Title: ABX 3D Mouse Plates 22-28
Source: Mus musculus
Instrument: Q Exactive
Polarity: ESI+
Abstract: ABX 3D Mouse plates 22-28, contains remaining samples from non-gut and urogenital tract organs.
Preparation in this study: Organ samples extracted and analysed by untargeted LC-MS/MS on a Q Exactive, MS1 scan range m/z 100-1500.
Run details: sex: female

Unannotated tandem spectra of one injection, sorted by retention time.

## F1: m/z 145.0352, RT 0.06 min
122.0192:999 / 121.9660:114 / 84.9598:109 / 97.0075:60 / 126.9556:24

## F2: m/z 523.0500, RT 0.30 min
148.0039:999 / 273.0197:151 / 148.0604:121 / 291.0164:90 / 147.0773:51 / 398.0229:39 / 147.1124:32

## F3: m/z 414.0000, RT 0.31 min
306.9936:999 / 288.9833:879 / 163.9785:611 / 181.9794:284 / 199.9897:168 / 413.9970:97 / 254.9513:42 / 236.9416:40

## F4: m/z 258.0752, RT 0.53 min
164.0231:999 / 146.0125:876 / 218.0704:803 / 104.1071:679 / 128.0021:457 / 228.0548:321 / 140.0679:293 / 200.0598:159 / 174.0070:135 / 210.0440:111 / 155.9960:98 / 253.8809:78 / 180.8888:72 / 246.0650:71 / 125.0417:66 / 145.9331:61 / 51.9558:59

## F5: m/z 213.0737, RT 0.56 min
213.0735:999 / 88.0759:172 / 172.9525:116 / 195.0626:93 / 72.0813:79 / 129.1396:70

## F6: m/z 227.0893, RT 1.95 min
227.0892:999 / 203.9387:102 / 192.8308:72 / 208.9446:69 / 149.0116:66 / 198.9218:63

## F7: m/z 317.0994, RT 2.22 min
317.0991:999 / 102.0914:282 / 289.1039:77 / 65.0867:50 / 86.0964:46

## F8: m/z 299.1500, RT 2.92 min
299.1482:999 / 178.0171:127 / 123.1175:81 / 208.9597:65 / 128.8343:62 / 81.0705:61

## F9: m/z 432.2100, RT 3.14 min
432.2080:999 / 86.0967:91 / 202.7672:84 / 251.2911:79 / 323.0131:78 / 346.9776:77 / 136.0617:73 / 90.9074:67

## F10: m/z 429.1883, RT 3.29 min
429.1885:999 / 123.0804:644 / 181.0681:73 / 155.0527:48 / 233.0790:20 / 411.1758:18

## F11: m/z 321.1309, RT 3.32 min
321.1307:999 / 81.0700:130 / 104.1076:102 / 109.0648:88 / 250.1545:86 / 303.1194:81 / 123.1170:75 / 143.0942:75 / 181.8895:71 / 184.0746:69 / 219.0983:63 / 288.1288:63 / 164.9292:63 / 116.8757:63 / 79.0546:62 / 296.0011:61 / 187.0743:61 / 160.9816:56 / 81.9478:51 / 53.8924:47

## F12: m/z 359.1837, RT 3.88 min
359.1828:999 / 323.7545:73 / 103.9261:65 / 272.2076:63 / 86.9951:55 / 80.8908:54

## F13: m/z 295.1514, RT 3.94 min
295.1511:999 / 277.1406:145

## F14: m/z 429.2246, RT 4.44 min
411.1762:999 / 138.1780:821

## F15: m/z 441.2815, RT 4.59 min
441.2831:999 / 323.1471:140 / 169.0477:40 / 269.1369:23 / 156.0394:19 / 248.8718:12 / 264.9460:11 / 170.9749:10 / 89.0634:9 / 89.0688:9 / 81.9196:8 / 68.0715:8

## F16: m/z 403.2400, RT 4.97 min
95.0857:999 / 228.2635:811 / 93.0700:781 / 93.8564:723

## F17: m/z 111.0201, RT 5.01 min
88.0043:999 / 87.0041:646 / 97.0096:323 / 70.9421:320 / 89.0021:211 / 77.9989:134 / 88.9524:105 / 56.9652:54 / 70.9582:53 / 98.0072:52 / 96.0093:47 / 78.9992:40 / 55.0548:35 / 72.9374:30 / 69.9343:26 / 70.0655:23

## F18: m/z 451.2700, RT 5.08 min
451.2680:999 / 335.7207:63 / 259.0676:63 / 333.8276:61

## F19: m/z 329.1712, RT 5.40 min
311.1617:999 / 329.1723:679 / 264.8731:83 / 276.3288:72

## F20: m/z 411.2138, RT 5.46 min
411.2144:999 / 155.1844:70 / 102.9547:62 / 393.0428:61 / 218.1142:61 / 131.9463:60 / 107.0496:58 / 56.9501:47

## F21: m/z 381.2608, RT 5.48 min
381.2626:999 / 199.0757:21 / 163.9446:21 / 157.1542:20

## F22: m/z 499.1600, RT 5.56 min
143.0016:999 / 98.9754:705 / 499.1666:483 / 185.0121:477 / 124.9911:450 / 161.0123:422 / 471.1672:257 / 116.9857:238 / 277.0750:151 / 453.1599:149 / 184.0734:137 / 365.0918:101 / 251.0584:99 / 259.0640:96 / 56.9654:88 / 233.0498:87 / 112.9906:72 / 170.9971:67 / 253.0713:66 / 145.1884:60 / 159.0874:58

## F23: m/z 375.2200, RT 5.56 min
93.0699:999 / 119.0856:995 / 131.0858:873 / 91.0541:759 / 169.1017:716 / 185.1327:665 / 283.2075:652 / 133.1020:633 / 129.0695:622 / 117.0705:574 / 99.0804:550 / 180.9317:541 / 199.1108:536 / 97.0649:519 / 57.0340:501 / 69.0703:501 / 107.0853:482 / 143.0856:476 / 105.0699:476 / 79.0543:472 / 241.1961:469 / 147.0806:457 / 91.0277:397

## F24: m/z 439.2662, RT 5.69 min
439.2661:999 / 184.0730:108 / 365.1441:43 / 178.9061:38 / 171.9555:36 / 321.0135:32 / 85.0484:31 / 95.9406:30 / 130.0595:30 / 149.9573:29 / 150.1353:27 / 72.0125:27 / 61.9859:26

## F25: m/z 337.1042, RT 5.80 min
337.1044:999 / 119.0857:48 / 86.0965:36 / 250.2911:36 / 81.0700:36 / 95.0858:34 / 98.9499:31 / 93.0702:30 / 65.9938:25

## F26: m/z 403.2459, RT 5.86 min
403.2437:999 / 184.0734:267 / 77.9863:43 / 86.0963:43

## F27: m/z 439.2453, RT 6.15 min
439.2463:999 / 184.0731:186 / 86.0964:56 / 324.8979:30 / 109.9588:26 / 61.9259:25 / 55.9277:24

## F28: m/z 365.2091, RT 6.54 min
365.2094:999 / 266.2845:65 / 81.0703:43 / 184.0744:37 / 211.0291:33 / 86.0963:31 / 307.1169:29 / 348.3439:29 / 83.9793:29 / 268.1371:27 / 163.0155:27 / 267.2892:27 / 176.0833:27 / 311.0110:26 / 67.0550:24

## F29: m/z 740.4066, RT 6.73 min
184.0735:999 / 86.0966:470 / 557.3423:128 / 146.9820:122 / 681.3383:34 / 185.0770:34 / 104.1069:28 / 125.0000:25 / 443.8182:21 / 263.0889:20

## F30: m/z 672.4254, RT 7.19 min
184.0734:999 / 86.0966:211 / 146.9821:109 / 489.3580:93 / 125.0000:39 / 60.0813:26 / 185.0769:25 / 67.0547:24

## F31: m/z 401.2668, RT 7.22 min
401.2669:999 / 86.0966:148 / 184.0735:144 / 331.9375:47 / 182.1953:43 / 276.0063:40 / 193.8678:38

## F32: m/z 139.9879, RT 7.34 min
116.9720:999 / 57.9353:174 / 98.9614:98 / 74.0967:59 / 139.9880:50 / 56.9653:30

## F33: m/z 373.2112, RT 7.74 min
373.2114:999 / 301.6721:40 / 178.9426:31 / 90.0764:28

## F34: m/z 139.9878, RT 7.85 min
116.9719:999 / 57.9353:165 / 98.9613:102 / 74.0967:71 / 139.9879:49

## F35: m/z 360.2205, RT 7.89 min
319.1940:999 / 337.2047:582 / 320.1982:107 / 338.2086:67 / 360.2210:29 / 56.9654:23

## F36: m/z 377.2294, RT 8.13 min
57.0703:999 / 156.1386:808 / 100.0755:114 / 209.1540:55

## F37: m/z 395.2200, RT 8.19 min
331.1776:999 / 189.0056:914 / 174.9899:778 / 173.0107:764 / 313.1667:586 / 349.1885:457 / 158.9952:451 / 177.0056:428 / 116.9719:424 / 145.0158:325 / 170.9953:307 / 116.9844:265 / 185.0104:244 / 203.0215:237 / 181.0520:234 / 187.0267:218 / 199.0265:216 / 131.0001:202 / 195.0681:187 / 209.0839:179 / 157.0158:170 / 167.0366:150 / 191.0213:137 / 143.0003:128 / 213.0422:125 / 153.0207:103 / 332.1804:99 / 140.0005:92 / 156.9796:90 / 217.0372:77 / 367.1992:75 / 159.0315:72 / 354.1936:72 / 169.0526:72 / 171.0311:65 / 155.0367:62

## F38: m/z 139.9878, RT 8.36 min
116.9719:999 / 57.9353:157 / 74.0967:124 / 98.9613:103 / 139.9879:51

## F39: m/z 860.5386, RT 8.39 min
184.0734:999 / 86.0966:545 / 146.9819:125 / 677.4708:49 / 60.0811:38 / 185.0767:35 / 125.0004:33 / 105.0701:31 / 81.0704:22 / 71.0733:22 / 200.1225:21

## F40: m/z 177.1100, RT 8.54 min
153.9369:999 / 177.1135:941 / 135.9265:614 / 119.0491:194 / 136.0868:176 / 94.8999:115 / 88.0213:78 / 153.9803:62 / 58.0656:43 / 61.0644:41
